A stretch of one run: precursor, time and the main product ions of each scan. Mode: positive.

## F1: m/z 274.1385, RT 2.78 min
productMz <- c(97.065, 97.102, 123.118, 130.118, 147.015, 153.093, 157.078, 175.114, 191.039, 197.114, 199.051, 201.008, 219.012, 226.958, 227.055, 230.162, 237.065, 237.145, 245.073, 255.212, 269.064, 274.139)
int <- c(87, 45, 67, 82, 69, 55, 43, 72, 49, 52, 46, 57, 70, 45, 42, 48, 79, 63, 55, 63, 47, 100)

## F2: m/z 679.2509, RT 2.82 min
productMz <- c(243.083, 337.105, 338.105, 365.027, 365.136, 366.094, 366.138, 367.153, 368.091, 677.205)
int <- c(2, 66, 8, 2, 100, 5, 29, 4, 3, 2)

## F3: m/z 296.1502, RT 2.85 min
productMz <- c(95.087, 99.082, 109.063, 150.975, 160.998, 175.048, 177.059, 177.091, 181.047, 192.105, 193.065, 195.145, 205.130, 211.047, 213.079, 215.018, 218.095, 221.011, 226.145, 233.156, 236.168, 239.223, 251.090, 253.038, 255.054, 271.051, 272.131, 273.075, 277.191, 279.235, 294.097, 294.138, 296.153)
int <- c(13, 6, 6, 6, 5, 6, 6, 8, 5, 5, 7, 6, 7, 7, 9, 6, 11, 8, 9, 8, 6, 4, 5, 6, 4, 6, 6, 4, 7, 7, 4, 6, 100)

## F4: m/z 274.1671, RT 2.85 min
productMz <- c(89.061, 89.085, 90.043, 90.069, 107.053, 107.076, 129.049, 131.074, 133.088, 134.091, 151.087, 155.103, 163.041, 164.115, 177.112, 179.110, 181.041, 199.044, 207.031, 211.126, 212.166, 221.084, 221.109, 221.135, 222.059, 239.129, 239.150, 240.113, 241.166, 242.111, 274.168)
int <- c(79, 2, 6, 14, 7, 8, 8, 7, 100, 10, 13, 14, 9, 17, 54, 7, 12, 12, 8, 6, 9, 8, 4, 13, 4, 9, 18, 7, 3, 6, 8)

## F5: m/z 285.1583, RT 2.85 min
productMz <- c(89.062, 90.063, 97.040, 97.107, 109.073, 109.101, 112.078, 129.098, 133.089, 134.082, 135.107, 144.054, 144.080, 150.137, 157.114, 166.091, 167.119, 177.109, 177.165, 188.097, 193.064, 197.005, 197.033, 210.200, 221.127, 235.084, 244.217, 247.219, 251.148, 265.144, 265.250, 267.021, 283.074, 283.134, 283.162, 283.192)
int <- c(100, 26, 22, 21, 17, 19, 35, 20, 60, 25, 16, 22, 52, 17, 21, 24, 17, 65, 22, 28, 21, 21, 21, 25, 24, 18, 23, 28, 23, 18, 22, 18, 24, 35, 54, 17)

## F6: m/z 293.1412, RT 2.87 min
productMz <- c(125.040, 145.054, 165.058, 167.150, 181.032, 207.052, 209.117, 214.999, 231.064, 233.066, 241.094, 245.114, 251.082, 259.081, 277.099, 282.909, 291.119, 293.139)
int <- c(8, 11, 3, 9, 13, 9, 7, 10, 15, 29, 9, 7, 14, 8, 30, 7, 9, 100)

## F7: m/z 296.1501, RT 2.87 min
productMz <- c(129.086, 150.142, 151.036, 151.073, 165.072, 165.141, 167.084, 169.040, 169.052, 181.112, 183.062, 199.084, 199.102, 205.104, 209.118, 212.984, 213.116, 215.033, 222.964, 233.216, 235.066, 237.103, 239.228, 240.118, 243.215, 250.118, 257.254, 257.942, 271.107, 277.095, 277.214, 278.109, 279.156, 279.227, 294.199)
int <- c(75, 64, 64, 57, 44, 28, 100, 89, 72, 94, 97, 71, 75, 50, 75, 85, 74, 92, 63, 71, 32, 49, 72, 58, 79, 75, 85, 39, 47, 54, 86, 72, 69, 42, 78)

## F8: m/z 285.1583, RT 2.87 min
productMz <- c(89.041, 89.058, 97.066, 107.087, 133.080, 153.123, 154.133, 168.112, 177.065, 177.097, 181.052, 181.127, 182.161, 189.109, 203.134, 210.112, 212.134, 217.102, 219.104, 223.153, 223.213, 225.999, 239.151, 243.038, 249.148, 254.026, 255.070, 263.993, 265.149, 265.231, 266.144, 266.268, 267.133, 268.214, 274.086, 276.029)
int <- c(56, 100, 54, 45, 79, 40, 73, 36, 53, 50, 34, 50, 38, 51, 46, 72, 65, 49, 43, 50, 48, 46, 43, 40, 50, 34, 44, 36, 44, 34, 57, 45, 65, 56, 33, 48)

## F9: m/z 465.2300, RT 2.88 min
productMz <- c(89.056, 97.027, 155.143, 164.976, 177.046, 181.059, 181.095, 183.033, 191.029, 191.057, 191.092, 192.079, 223.049, 225.014, 233.095, 234.070, 245.096, 253.156, 265.140, 267.066, 267.141, 267.173, 281.139, 285.068, 287.184, 293.072, 307.090, 323.158, 343.184, 349.147, 357.135, 373.157, 381.105, 447.131, 463.218, 465.226)
int <- c(19, 25, 36, 15, 18, 22, 24, 13, 6, 22, 15, 18, 20, 20, 35, 14, 27, 12, 16, 14, 20, 19, 20, 21, 22, 24, 15, 12, 26, 13, 18, 20, 12, 29, 61, 100)

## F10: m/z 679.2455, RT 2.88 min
productMz <- c(163.073, 336.992, 337.047, 337.103, 338.108, 365.072, 365.134, 366.068, 366.139, 367.144, 368.178)
int <- c(2, 2, 8, 59, 11, 6, 100, 3, 22, 4, 3)

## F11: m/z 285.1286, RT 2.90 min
productMz <- c(95.017, 97.099, 98.104, 99.044, 105.034, 105.069, 109.103, 113.100, 127.160, 141.119, 149.101, 167.118, 169.046, 177.113, 179.083, 186.160, 189.130, 192.176, 202.862, 205.042, 215.086, 228.208, 229.111, 229.129, 235.019, 237.029, 247.240, 249.112, 261.030, 265.231, 265.257, 266.145, 266.173, 267.123, 283.112, 283.269)
int <- c(46, 65, 54, 47, 74, 46, 70, 57, 48, 77, 65, 54, 67, 68, 69, 49, 51, 42, 56, 59, 55, 51, 40, 42, 64, 46, 67, 48, 40, 47, 100, 50, 44, 48, 58, 56)

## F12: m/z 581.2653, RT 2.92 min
productMz <- c(97.032, 160.992, 181.018, 181.055, 183.054, 191.070, 195.057, 211.144, 221.080, 240.138, 259.095, 265.076, 265.144, 265.960, 267.094, 267.155, 268.049, 268.129, 268.159, 269.141, 290.903, 303.199, 305.113, 325.132, 337.056, 337.102, 338.105, 353.188, 363.157, 365.126, 370.183, 477.247, 547.242, 562.051, 579.130, 579.360)
int <- c(4, 3, 3, 4, 5, 3, 3, 2, 3, 2, 2, 5, 9, 3, 4, 100, 2, 7, 15, 3, 3, 2, 2, 3, 3, 26, 5, 3, 3, 3, 3, 2, 3, 3, 6, 3)

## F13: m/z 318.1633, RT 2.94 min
productMz <- c(105.032, 120.048, 133.075, 133.096, 134.085, 136.085, 145.090, 149.057, 150.002, 150.020, 150.041, 150.065, 155.065, 156.100, 175.070, 181.050, 185.055, 187.115, 193.071, 201.155, 212.050, 221.136, 228.173, 245.112, 246.146, 263.116, 265.156, 270.118, 271.051, 281.173, 283.165, 305.100, 316.140, 318.159)
int <- c(4, 2, 3, 2, 2, 3, 3, 12, 2, 2, 5, 13, 2, 3, 3, 2, 4, 2, 2, 3, 2, 2, 2, 2, 2, 3, 2, 2, 3, 2, 3, 3, 2, 100)

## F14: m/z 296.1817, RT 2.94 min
productMz <- c(87.040, 89.061, 90.070, 91.056, 93.075, 105.060, 115.033, 115.051, 124.085, 127.075, 133.081, 134.090, 151.105, 153.101, 154.080, 155.106, 159.099, 164.101, 173.107, 175.089, 177.113, 181.050, 183.107, 186.125, 191.081, 220.212, 221.116, 221.145, 237.114, 239.233, 242.130, 249.143, 257.248, 260.051, 275.259, 279.231)
int <- c(10, 78, 15, 12, 11, 12, 10, 11, 11, 11, 100, 24, 9, 9, 9, 17, 9, 39, 12, 11, 51, 9, 9, 9, 12, 12, 26, 19, 16, 9, 9, 10, 19, 13, 9, 13)

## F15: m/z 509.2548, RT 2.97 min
productMz <- c(147.117, 181.047, 181.088, 182.021, 182.043, 191.025, 195.078, 199.062, 200.995, 217.086, 219.101, 223.125, 245.125, 246.121, 249.104, 265.138, 267.101, 267.154, 268.140, 268.169, 277.096, 285.134, 286.135, 291.123, 319.103, 325.091, 331.083, 336.201, 337.094, 343.107, 393.205, 401.033, 488.231, 501.247, 507.210, 507.261)
int <- c(3, 61, 3, 3, 8, 3, 4, 6, 4, 5, 4, 4, 3, 4, 4, 5, 4, 100, 9, 6, 3, 5, 6, 3, 5, 14, 5, 3, 12, 10, 3, 3, 3, 3, 5, 12)

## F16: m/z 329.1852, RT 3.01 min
productMz <- c(89.062, 90.038, 95.085, 107.065, 109.065, 117.059, 122.085, 133.087, 135.095, 144.081, 149.062, 151.073, 153.097, 166.084, 173.078, 177.071, 177.111, 178.117, 188.101, 189.982, 205.075, 210.113, 215.093, 232.109, 239.125, 243.093, 263.129, 265.165, 274.152, 283.039, 283.126, 283.160, 284.163, 311.980, 319.218, 327.205)
int <- c(54, 9, 7, 9, 7, 10, 9, 100, 6, 15, 12, 14, 9, 7, 7, 7, 30, 7, 26, 6, 6, 9, 9, 9, 6, 6, 6, 9, 6, 8, 7, 20, 7, 7, 7, 11)

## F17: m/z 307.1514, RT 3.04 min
productMz <- c(91.049, 109.102, 123.072, 164.140, 169.123, 191.066, 197.007, 202.131, 208.106, 217.087, 244.123, 249.032, 255.036, 261.109, 263.107, 263.132, 273.119, 283.032, 285.025, 286.045, 287.157, 289.120, 289.280, 295.127, 305.136, 305.186, 307.147)
int <- c(4, 5, 4, 2, 4, 4, 3, 2, 3, 3, 3, 3, 2, 4, 2, 3, 4, 2, 4, 4, 2, 4, 3, 2, 8, 4, 100)

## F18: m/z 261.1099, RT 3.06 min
productMz <- c(117.056, 123.146, 173.104, 194.032, 208.115, 210.874, 215.053, 215.137, 216.016, 221.102, 225.142, 225.776, 226.751, 226.936, 227.124, 227.149, 227.260, 228.076, 240.060, 245.132, 246.007, 261.109)
int <- c(4, 9, 6, 7, 6, 7, 3, 5, 5, 6, 10, 3, 2, 2, 9, 2, 6, 7, 9, 14, 2, 100)

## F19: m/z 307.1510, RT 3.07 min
productMz <- c(91.035, 164.096, 166.043, 179.035, 181.123, 186.102, 199.092, 203.067, 217.150, 235.120, 239.001, 245.041, 245.061, 245.075, 248.072, 252.204, 261.027, 261.180, 263.077, 268.079, 269.147, 272.200, 277.198, 285.185, 289.160, 291.079, 291.132, 305.086, 305.139, 305.250, 307.150)
int <- c(5, 5, 14, 7, 4, 4, 5, 6, 6, 2, 4, 4, 5, 5, 8, 5, 4, 6, 8, 5, 5, 10, 6, 4, 6, 8, 7, 3, 19, 2, 100)

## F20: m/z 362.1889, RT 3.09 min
productMz <- c(93.065, 97.067, 105.033, 106.032, 125.103, 133.063, 139.105, 161.035, 161.065, 163.011, 163.073, 164.081, 167.064, 169.040, 174.020, 178.106, 181.036, 181.077, 189.094, 189.114, 196.132, 209.041, 217.110, 233.051, 241.040, 243.107, 251.054, 261.199, 267.049, 319.115, 343.093, 343.116, 349.150, 360.176, 360.689, 362.191)
int <- c(16, 11, 42, 13, 10, 11, 11, 11, 12, 9, 66, 22, 10, 11, 12, 11, 14, 11, 9, 22, 10, 12, 12, 11, 13, 17, 14, 9, 14, 12, 10, 11, 14, 23, 11, 100)

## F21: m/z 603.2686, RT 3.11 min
productMz <- c(91.055, 105.061, 149.061, 169.048, 181.050, 212.172, 245.070, 255.041, 261.110, 263.072, 265.071, 265.107, 273.099, 275.858, 291.165, 292.132, 299.094, 299.134, 299.168, 304.201, 307.068, 317.058, 337.103, 365.066, 365.132, 366.134, 373.152, 381.174, 401.161, 415.158, 416.162, 453.183, 471.271, 553.393, 569.214, 601.196)
int <- c(12, 13, 10, 14, 16, 15, 20, 12, 41, 12, 18, 16, 10, 12, 13, 10, 13, 12, 16, 10, 11, 13, 41, 15, 83, 11, 11, 12, 15, 100, 28, 11, 13, 11, 18, 17)

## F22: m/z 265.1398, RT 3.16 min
productMz <- c(99.047, 105.000, 109.063, 123.078, 127.080, 141.147, 145.111, 167.109, 169.038, 171.118, 176.044, 176.078, 190.987, 191.108, 197.113, 203.132, 205.120, 207.137, 209.119, 221.084, 229.139, 232.083, 235.109, 241.083, 249.104, 249.149, 260.010, 263.126, 265.140)
int <- c(14, 8, 15, 17, 17, 9, 9, 12, 14, 10, 11, 13, 14, 13, 14, 6, 10, 14, 43, 11, 29, 14, 9, 13, 39, 17, 12, 19, 100)

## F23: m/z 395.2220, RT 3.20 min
productMz <- c(89.062, 133.085, 151.097, 163.115, 177.110, 178.118, 179.182, 188.092, 196.036, 199.163, 201.158, 207.091, 214.089, 221.136, 229.119, 233.059, 236.079, 237.144, 261.109, 265.145, 293.164, 297.113, 299.083, 321.215, 353.107, 361.195, 377.195, 377.318, 379.170, 386.168, 388.239, 393.176, 393.208, 393.264)
int <- c(49, 71, 11, 14, 36, 15, 13, 12, 20, 11, 11, 11, 17, 36, 14, 20, 20, 12, 16, 15, 12, 16, 12, 12, 13, 12, 13, 14, 21, 16, 16, 60, 100, 15)

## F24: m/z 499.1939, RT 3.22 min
productMz <- c(125.057, 173.020, 173.091, 190.085, 196.133, 197.119, 202.116, 214.142, 215.142, 219.089, 223.082, 229.140, 233.056, 233.078, 238.019, 261.105, 283.155, 297.018, 301.138, 326.211, 328.180, 334.976, 337.096, 352.246, 365.141, 379.066, 379.140, 393.194, 417.168, 417.669, 475.107, 496.263, 496.325, 496.476, 497.308, 499.196)
int <- c(5, 5, 5, 5, 7, 6, 5, 10, 10, 4, 6, 5, 4, 7, 5, 8, 4, 6, 4, 7, 5, 5, 9, 6, 4, 4, 4, 5, 4, 5, 5, 6, 9, 6, 7, 100)

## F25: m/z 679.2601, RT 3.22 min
productMz <- c(97.071, 243.099, 317.686, 337.104, 338.105, 339.113, 365.134, 366.093, 366.142, 366.222, 367.107, 367.141, 367.159, 367.206, 369.174)
int <- c(3, 3, 2, 60, 11, 5, 100, 6, 21, 2, 3, 3, 3, 3, 2)

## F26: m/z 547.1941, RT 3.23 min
productMz <- c(233.075, 337.104, 338.105, 339.101)
int <- c(14, 100, 19, 2)

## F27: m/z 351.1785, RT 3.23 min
productMz <- c(99.085, 107.052, 153.090, 168.042, 169.070, 181.077, 195.104, 201.058, 211.090, 219.123, 227.137, 230.059, 235.066, 246.110, 251.115, 251.169, 266.079, 275.097, 277.112, 295.141, 302.050, 307.090, 308.201, 317.113, 323.087, 323.991, 331.073, 333.166, 333.209, 336.184, 336.228, 338.042, 349.076, 349.142, 349.172, 351.177)
int <- c(12, 12, 18, 17, 15, 11, 10, 6, 6, 6, 15, 11, 9, 11, 9, 9, 9, 6, 11, 12, 13, 9, 13, 10, 13, 7, 5, 20, 7, 8, 9, 6, 11, 9, 78, 100)

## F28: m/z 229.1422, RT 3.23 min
productMz <- c(105.033, 105.097, 107.051, 110.101, 122.109, 141.102, 149.057, 150.065, 170.048, 171.103, 183.131, 184.138, 186.181, 210.190, 211.057, 211.087, 211.135, 212.103, 213.169, 213.927, 229.140)
int <- c(74, 11, 20, 13, 28, 20, 100, 13, 4, 19, 14, 17, 24, 9, 36, 75, 39, 33, 6, 7, 92)

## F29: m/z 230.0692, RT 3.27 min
productMz <- c(105.004, 105.034, 106.040, 107.038, 139.089, 145.019, 149.036, 149.061, 150.063, 151.068, 157.085, 160.994, 161.011, 161.987, 163.024, 169.123, 171.100, 179.004, 181.033, 182.005, 193.115, 197.007, 198.021, 205.005, 207.053, 211.103, 212.094, 214.983, 215.020, 215.993, 225.057, 230.071)
int <- c(4, 100, 23, 11, 6, 14, 9, 17, 39, 4, 4, 17, 8, 8, 16, 6, 5, 18, 5, 5, 7, 27, 8, 7, 13, 7, 21, 18, 59, 6, 6, 63)

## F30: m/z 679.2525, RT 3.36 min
productMz <- c(237.119, 251.136, 335.171, 337.029, 337.104, 338.084, 338.115, 351.175, 365.134, 365.195, 366.005, 366.075, 366.139, 366.199, 367.143, 367.212, 369.217)
int <- c(3, 2, 2, 5, 56, 3, 9, 3, 100, 4, 3, 3, 33, 3, 5, 5, 2)

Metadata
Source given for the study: environmental samples
Acquired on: maXis
Study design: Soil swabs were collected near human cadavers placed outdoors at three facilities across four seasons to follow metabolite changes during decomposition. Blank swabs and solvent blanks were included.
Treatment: cadaver decomposition
Setting: temperate forest facility
Material: soil swab near human cadaver
Method: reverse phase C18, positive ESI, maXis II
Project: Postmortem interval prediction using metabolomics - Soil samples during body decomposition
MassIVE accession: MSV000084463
